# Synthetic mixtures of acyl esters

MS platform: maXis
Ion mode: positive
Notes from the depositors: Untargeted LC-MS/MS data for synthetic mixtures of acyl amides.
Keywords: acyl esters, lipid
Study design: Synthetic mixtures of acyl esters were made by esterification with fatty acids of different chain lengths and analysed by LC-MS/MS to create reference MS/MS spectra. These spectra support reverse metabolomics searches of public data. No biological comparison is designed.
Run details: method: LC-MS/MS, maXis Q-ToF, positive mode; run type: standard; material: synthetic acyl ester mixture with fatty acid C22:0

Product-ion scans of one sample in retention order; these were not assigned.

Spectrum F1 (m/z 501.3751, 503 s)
<peaks>
501.378 ... 100
179.064 ... 5
</peaks>

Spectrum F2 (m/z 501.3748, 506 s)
<peaks>
501.375 ... 100
</peaks>

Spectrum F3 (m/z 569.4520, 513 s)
<peaks>
385.305 ... 100
386.308 ... 25
569.456 ... 16
229.115 ... 10
399.324 ... 6
221.113 ... 3
387.311 ... 3
</peaks>

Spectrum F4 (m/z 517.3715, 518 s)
<peaks>
517.372 ... 100
515.352 ... 13
</peaks>

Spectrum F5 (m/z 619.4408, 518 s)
<peaks>
619.440 ... 100
477.999 ... 6
617.427 ... 5
177.059 ... 4
</peaks>

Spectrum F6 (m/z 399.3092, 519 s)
<peaks>
399.308 ... 100
209.077 ... 4
</peaks>

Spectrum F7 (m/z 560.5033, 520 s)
<peaks>
560.505 ... 100
300.291 ... 3
</peaks>

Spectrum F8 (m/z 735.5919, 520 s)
<peaks>
735.592 ... 100
395.256 ... 31
396.258 ... 9
397.260 ... 1
</peaks>

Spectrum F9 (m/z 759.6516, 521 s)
<peaks>
759.650 ... 100
447.345 ... 12
448.346 ... 11
195.103 ... 5
757.682 ... 5
491.409 ... 5
381.189 ... 5
</peaks>

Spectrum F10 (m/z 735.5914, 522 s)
<peaks>
735.591 ... 100
395.255 ... 33
396.260 ... 10
397.262 ... 2
</peaks>

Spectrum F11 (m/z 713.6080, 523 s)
<peaks>
355.263 ... 100
356.267 ... 30
159.116 ... 12
337.250 ... 11
259.165 ... 8
247.170 ... 6
711.612 ... 6
181.083 ... 6
213.161 ... 5
</peaks>

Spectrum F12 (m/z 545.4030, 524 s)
<peaks>
545.401 ... 100
543.396 ... 10
</peaks>

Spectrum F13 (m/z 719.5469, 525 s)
<peaks>
719.545 ... 100
379.208 ... 25
265.140 ... 19
591.462 ... 11
477.402 ... 8
267.154 ... 6
266.148 ... 5
251.129 ... 4
380.215 ... 4
452.351 ... 3
382.225 ... 3
</peaks>

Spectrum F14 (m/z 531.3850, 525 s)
<peaks>
531.386 ... 100
269.131 ... 3
</peaks>

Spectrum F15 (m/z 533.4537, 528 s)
<peaks>
531.387 ... 100
533.453 ... 30
</peaks>

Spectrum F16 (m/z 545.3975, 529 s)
<peaks>
545.405 ... 100
487.385 ... 5
209.079 ... 5
</peaks>

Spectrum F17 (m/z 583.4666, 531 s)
<peaks>
385.305 ... 100
386.309 ... 29
583.469 ... 16
243.135 ... 8
</peaks>

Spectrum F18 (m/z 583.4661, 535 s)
<peaks>
385.305 ... 100
386.310 ... 29
583.466 ... 14
243.130 ... 10
387.316 ... 7
209.078 ... 6
581.289 ... 5
</peaks>

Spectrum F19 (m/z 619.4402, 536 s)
<peaks>
619.439 ... 100
617.424 ... 10
197.080 ... 5
</peaks>

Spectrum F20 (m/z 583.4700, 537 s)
<peaks>
385.306 ... 100
386.310 ... 34
583.473 ... 20
243.133 ... 9
387.316 ... 5
193.078 ... 4
295.145 ... 4
</peaks>

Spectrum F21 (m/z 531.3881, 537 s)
<peaks>
531.387 ... 100
531.290 ... 3
</peaks>

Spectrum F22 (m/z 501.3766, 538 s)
<peaks>
501.378 ... 100
181.081 ... 5
239.126 ... 5
209.080 ... 4
</peaks>

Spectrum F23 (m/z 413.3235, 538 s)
<peaks>
413.324 ... 100
</peaks>

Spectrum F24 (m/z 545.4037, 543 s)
<peaks>
545.404 ... 100
223.099 ... 5
</peaks>

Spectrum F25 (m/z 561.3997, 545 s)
<peaks>
561.398 ... 100
559.384 ... 13
265.253 ... 6
487.457 ... 6
</peaks>

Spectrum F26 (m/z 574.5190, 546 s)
<peaks>
574.517 ... 100
573.411 ... 13
573.292 ... 5
</peaks>

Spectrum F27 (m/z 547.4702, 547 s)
<peaks>
545.403 ... 100
547.472 ... 90
505.433 ... 5
197.077 ... 4
</peaks>

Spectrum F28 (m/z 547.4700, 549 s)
<peaks>
545.400 ... 100
547.474 ... 29
391.274 ... 5
</peaks>

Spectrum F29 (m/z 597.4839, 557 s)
<peaks>
385.304 ... 100
386.308 ... 20
597.482 ... 19
257.148 ... 9
387.309 ... 5
197.081 ... 4
</peaks>

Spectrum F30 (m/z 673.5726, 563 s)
<peaks>
673.573 ... 100
631.525 ... 4
632.528 ... 3
335.219 ... 2
195.097 ... 1
519.432 ... 1
671.561 ... 1
477.393 ... 1
253.103 ... 1
312.156 ... 1
</peaks>

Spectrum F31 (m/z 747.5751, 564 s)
<peaks>
747.574 ... 100
293.173 ... 31
407.240 ... 20
591.458 ... 5
</peaks>

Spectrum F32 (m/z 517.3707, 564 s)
<peaks>
517.368 ... 100
515.349 ... 11
</peaks>

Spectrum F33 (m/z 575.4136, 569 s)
<peaks>
575.414 ... 100
163.145 ... 5
501.468 ... 5
519.476 ... 5
</peaks>

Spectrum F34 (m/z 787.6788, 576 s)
<peaks>
787.677 ... 100
475.372 ... 9
785.628 ... 8
519.441 ... 5
</peaks>

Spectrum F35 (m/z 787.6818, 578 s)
<peaks>
787.680 ... 100
785.631 ... 34
475.377 ... 7
785.459 ... 7
476.376 ... 6
253.111 ... 6
</peaks>

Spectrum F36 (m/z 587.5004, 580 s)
<peaks>
587.500 ... 100
305.243 ... 4
</peaks>

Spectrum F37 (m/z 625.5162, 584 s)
<peaks>
625.515 ... 100
622.024 ... 11
</peaks>

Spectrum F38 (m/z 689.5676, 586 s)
<peaks>
689.569 ... 100
687.583 ... 24
349.235 ... 19
519.432 ... 4
383.203 ... 4
687.444 ... 4
505.421 ... 4
625.508 ... 4
350.240 ... 3
</peaks>

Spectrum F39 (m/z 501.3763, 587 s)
<peaks>
501.375 ... 100
499.355 ... 6
255.113 ... 5
</peaks>

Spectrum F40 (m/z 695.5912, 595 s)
<peaks>
695.591 ... 100
357.271 ... 46
693.471 ... 13
358.281 ... 12
383.282 ... 8
359.271 ... 4
625.516 ... 4
</peaks>

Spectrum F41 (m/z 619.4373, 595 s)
<peaks>
619.436 ... 100
616.556 ... 5
197.075 ... 4
461.369 ... 4
</peaks>

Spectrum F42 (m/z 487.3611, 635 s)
<peaks>
487.362 ... 100
485.339 ... 5
</peaks>

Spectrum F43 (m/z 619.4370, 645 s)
<peaks>
619.441 ... 100
282.278 ... 68
283.279 ... 16
300.296 ... 14
540.008 ... 9
617.416 ... 8
338.342 ... 6
617.538 ... 5
</peaks>

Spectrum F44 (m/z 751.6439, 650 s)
<peaks>
751.643 ... 100
749.631 ... 4
</peaks>

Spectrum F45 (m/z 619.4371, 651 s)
<peaks>
619.440 ... 100
616.568 ... 30
617.569 ... 27
355.371 ... 18
282.280 ... 14
338.341 ... 12
300.289 ... 7
540.002 ... 7
179.065 ... 5
</peaks>

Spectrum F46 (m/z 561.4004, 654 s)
<peaks>
561.397 ... 100
559.380 ... 8
</peaks>

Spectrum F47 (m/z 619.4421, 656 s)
<peaks>
619.442 ... 100
616.559 ... 28
355.365 ... 17
617.565 ... 16
338.338 ... 8
617.521 ... 5
</peaks>

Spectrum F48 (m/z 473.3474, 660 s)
<peaks>
473.347 ... 100
471.329 ... 11
</peaks>

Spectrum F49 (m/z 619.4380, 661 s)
<peaks>
619.439 ... 100
540.010 ... 11
616.566 ... 7
617.559 ... 7
181.086 ... 5
</peaks>

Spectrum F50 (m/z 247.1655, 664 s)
<peaks>
148.086 ... 100
165.112 ... 44
149.085 ... 16
167.994 ... 10
189.112 ... 9
166.113 ... 5
</peaks>

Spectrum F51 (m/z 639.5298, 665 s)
<peaks>
385.304 ... 100
639.530 ... 32
386.308 ... 27
299.193 ... 19
226.950 ... 18
216.921 ... 6
158.963 ... 5
362.925 ... 4
200.950 ... 4
243.941 ... 4
387.316 ... 3
</peaks>

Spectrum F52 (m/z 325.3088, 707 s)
<peaks>
186.926 ... 100
168.916 ... 54
188.925 ... 29
170.914 ... 20
187.000 ... 15
153.893 ... 11
246.934 ... 11
170.953 ... 9
159.008 ... 9
171.906 ... 8
204.940 ... 8
248.924 ... 6
185.935 ... 6
206.934 ... 5
169.906 ... 5
</peaks>

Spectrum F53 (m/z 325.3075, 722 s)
<peaks>
186.926 ... 100
168.916 ... 44
188.922 ... 18
246.930 ... 14
171.902 ... 13
170.913 ... 10
186.995 ... 8
189.910 ... 8
170.955 ... 7
152.944 ... 6
153.891 ... 6
173.896 ... 5
184.975 ... 5
</peaks>
